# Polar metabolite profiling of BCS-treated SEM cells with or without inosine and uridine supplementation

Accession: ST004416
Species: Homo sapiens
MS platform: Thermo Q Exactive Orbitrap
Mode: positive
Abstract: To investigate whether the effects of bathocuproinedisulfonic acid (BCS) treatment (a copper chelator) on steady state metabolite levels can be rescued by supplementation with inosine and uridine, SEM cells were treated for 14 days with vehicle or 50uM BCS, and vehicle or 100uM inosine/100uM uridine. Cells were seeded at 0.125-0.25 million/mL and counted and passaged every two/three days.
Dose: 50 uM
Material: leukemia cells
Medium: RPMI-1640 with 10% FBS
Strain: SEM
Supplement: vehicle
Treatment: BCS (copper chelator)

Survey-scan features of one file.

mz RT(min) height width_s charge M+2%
251.041 9.36 1.6e5 13 - -
524.106 9.36 1.3e5 47 - -
201.039 9.36 1.3e5 9 - -
488.124 9.36 1.1e5 22 - -
206.066 9.38 4.6e5 30 - -
241.031 9.38 3.7e5 18 - -
472.129 9.38 3.2e5 35 - -
285.094 9.38 2.6e5 223 - -
335.097 9.38 2.3e5 27 - -
288.071 9.38 1.7e5 16 - -
155.045 9.38 1.4e5 72 - -
460.110 9.38 1.1e5 30 - -
182.081 9.38 1.0e5 20 - -
189.039 9.38 9.0e4 10 - -
270.058 9.39 3.0e5 14 - -
251.087 9.39 1.7e5 5 - -
405.113 9.39 1.6e5 50 - -
218.066 9.39 1.4e5 32 - -
429.087 9.39 1.3e5 15 - -
814.629 9.39 1.2e5 29 - -
166.086 9.39 9.1e4 44 - -
402.087 9.41 7.7e5 7 - -
112.039 9.41 5.9e5 81 - -
407.042 9.41 5.2e5 12 - -
204.050 9.41 4.3e5 16 - -
384.077 9.41 4.3e5 7 - -
444.079 9.41 1.7e5 12 - -
353.107 9.41 1.6e5 35 - -
245.194 9.41 1.6e5 127 - -
607.101 9.41 1.4e5 12 - -
401.070 9.41 1.1e5 49 - -
199.144 9.41 9.9e4 20 - -
138.091 9.41 9.3e4 24 - -
143.045 9.41 8.7e4 6 - -
213.123 9.41 8.1e4 9 - -
221.077 9.43 6.0e5 15 - -
262.103 9.43 3.6e5 25 - -
307.076 9.43 1.7e5 21 - -
208.169 9.43 1.4e5 119 - -
186.062 9.43 1.3e5 9 - -
336.325 9.45 2.6e5 177 - -
449.034 9.45 1.6e5 9 - -
379.027 9.45 1.5e5 30 - -
507.079 9.45 1.4e5 23 - -
232.140 9.45 1.3e5 14 - -
426.068 9.45 9.8e4 6 - -
156.102 9.45 9.1e4 56 - -
184.066 9.47 4.4e5 5 - -
236.076 9.47 4.0e5 21 - -
246.985 9.47 3.9e5 16 - -
273.071 9.47 1.8e5 16 - -
390.063 9.47 1.8e5 51 - -
314.074 9.47 1.5e5 14 - -
187.021 9.47 1.5e5 13 - -
202.071 9.47 1.4e5 38 - -
389.070 9.47 9.5e4 13 - -
400.144 9.49 3.9e5 20 - -
209.003 9.49 1.9e5 17 - -
394.352 9.49 1.2e5 97 - -
280.162 9.49 1.1e5 98 - -
176.055 9.49 9.3e4 16 - -
774.598 9.49 8.2e4 7 - -
158.081 9.49 7.4e4 12 - -
264.071 9.51 3.0e5 42 - -
382.134 9.51 1.8e5 19 - -
478.083 9.51 1.5e5 30 - -
324.058 9.51 1.2e5 23 - -
681.482 9.51 1.0e5 8 - -
140.034 9.51 9.9e4 72 - -
445.382 9.53 1.2e5 257 - -
526.431 9.53 9.2e4 23 - -
388.086 9.53 9.0e4 15 - -
189.051 9.53 8.6e4 8 - -
328.109 9.53 8.0e4 8 - -
106.086 9.53 7.5e4 7 - -
721.505 9.55 2.4e5 172 - -
283.018 9.55 2.3e5 17 - -
248.087 9.55 2.3e5 20 - -
357.055 9.55 2.1e5 13 - -
303.068 9.55 1.9e5 21 - -
338.076 9.55 1.7e5 14 - -
209.154 9.55 1.2e5 118 - -
228.050 9.55 9.7e4 8 - -
123.080 9.55 9.5e4 13 - -
314.146 9.55 9.1e4 49 - -
149.060 9.55 7.0e4 15 - -
246.060 9.57 2.1e5 56 - -
243.026 9.57 2.1e5 15 - -
548.504 9.57 1.0e5 6 - -
358.367 9.57 9.4e4 20 - -
184.049 9.59 3.2e5 21 - -
340.027 9.59 1.2e5 35 - -
234.108 9.59 1.2e5 28 - -
813.682 9.59 9.1e4 47 - -
371.315 9.59 7.7e4 27 - -
433.095 9.61 2.2e5 68 - -
290.145 9.61 1.7e5 15 - -
426.124 9.61 1.5e5 89 - -
350.326 9.61 9.1e4 20 - -
265.103 9.61 8.5e4 31 - -
239.066 9.63 8.7e5 6 - -
260.076 9.63 8.3e5 5 - -
384.076 9.63 8.1e5 5 - -
303.082 9.63 8.0e5 6 - -
407.043 9.63 6.7e5 6 - -
366.066 9.63 6.5e5 9 - -
276.071 9.63 6.4e5 35 - -
164.103 9.63 6.2e5 7 - -
295.113 9.63 5.9e5 5 - -
249.108 9.63 5.7e5 5 - -
304.065 9.63 5.1e5 6 - -
339.103 9.63 4.2e5 10 - -
251.087 9.63 3.8e5 8 - -
214.071 9.63 3.1e5 73 - -
247.093 9.63 2.6e5 9 - -
242.066 9.63 2.6e5 7 - -
213.087 9.63 2.5e5 9 - -
368.082 9.63 2.3e5 46 - -
195.076 9.63 1.8e5 14 - -
196.060 9.63 1.5e5 48 - -
129.066 9.63 1.2e5 27 - -
436.108 9.63 1.2e5 8 - -
451.119 9.63 1.2e5 30 - -
105.110 9.63 1.1e5 27 - -
126.022 9.63 1.1e5 12 - -
390.103 9.63 1.1e5 34 - -
172.061 9.63 1.1e5 15 - -
127.050 9.63 7.4e4 19 - -
344.227 9.63 7.4e4 12 - -
130.086 9.63 6.8e4 6 - -
332.060 9.65 1.3e5 32 - -
408.113 9.67 1.6e5 29 - -
263.054 9.67 1.2e5 29 - -
428.384 9.67 1.1e5 229 - -
155.107 9.67 9.2e4 34 - -
400.305 9.67 7.1e4 12 - -
304.161 9.68 9.2e4 15 - -
283.175 9.68 7.8e4 26 - -
213.160 9.70 8.6e4 31 - -
463.089 9.70 7.8e4 6 - -
335.037 9.70 6.9e4 13 - -
477.368 9.70 6.5e4 15 - -
319.063 9.72 7.2e5 49 - -
233.046 9.72 8.4e4 21 - -
163.112 9.72 8.1e4 20 - -
395.995 9.72 6.4e4 8 - -
200.164 9.74 1.2e5 139 - -
262.139 9.74 1.1e5 15 - -
263.049 9.74 1.1e5 12 - -
470.114 9.74 8.8e4 17 - -
124.039 9.74 7.9e4 37 - -
796.619 9.74 7.6e4 13 - -
478.062 9.74 6.6e4 7 - -
353.324 9.74 6.0e4 13 - -
234.077 9.76 4.1e5 30 - -
447.074 9.76 2.2e5 31 - -
431.079 9.76 1.6e5 36 - -
231.069 9.76 1.4e5 49 - -
449.090 9.76 1.1e5 29 - -
361.037 9.76 9.9e4 21 - -
247.042 9.76 9.3e4 17 - -
198.097 9.76 8.4e4 16 - -
294.115 9.76 7.4e4 7 - -
277.093 9.76 7.0e4 8 - -
317.047 9.78 8.0e5 16 1 -
244.079 9.78 6.1e5 12 - -
347.071 9.78 5.9e5 31 - -
214.032 9.78 3.9e5 19 - -
245.026 9.78 1.5e5 15 - -
333.021 9.78 1.3e5 15 - -
387.070 9.78 1.2e5 10 - -
421.075 9.78 9.2e4 7 - -
307.026 9.78 8.0e4 10 - -
320.067 9.78 7.4e4 6 - -
72.044 9.78 7.3e4 10 - -
250.051 9.78 6.3e4 6 - -
369.053 9.80 5.2e5 14 1 -
329.061 9.80 3.6e5 22 - -
230.027 9.80 3.5e5 19 - -
312.092 9.80 2.5e5 57 - -
223.075 9.80 2.3e5 17 - -
184.006 9.80 2.0e5 15 - -
391.101 9.80 9.9e4 8 - -
171.040 9.80 9.9e4 14 - -
264.047 9.80 9.6e4 24 - -
199.144 9.80 9.1e4 6 - -
383.116 9.80 7.8e4 9 - -
152.057 9.80 7.1e4 6 - -
385.027 9.80 6.6e4 6 - -
389.130 9.82 4.1e5 14 - -
302.243 9.82 9.5e4 29 - -
128.143 9.82 7.8e4 112 - -
449.337 9.82 6.9e4 10 - -
244.066 9.82 6.5e4 12 - -
299.037 9.84 3.3e5 12 - -
348.061 9.84 1.5e5 15 - -
175.148 9.84 9.7e4 62 - -
289.053 9.86 7.3e5 21 1 -
277.055 9.86 2.7e5 22 - -
192.987 9.86 2.0e5 16 - -
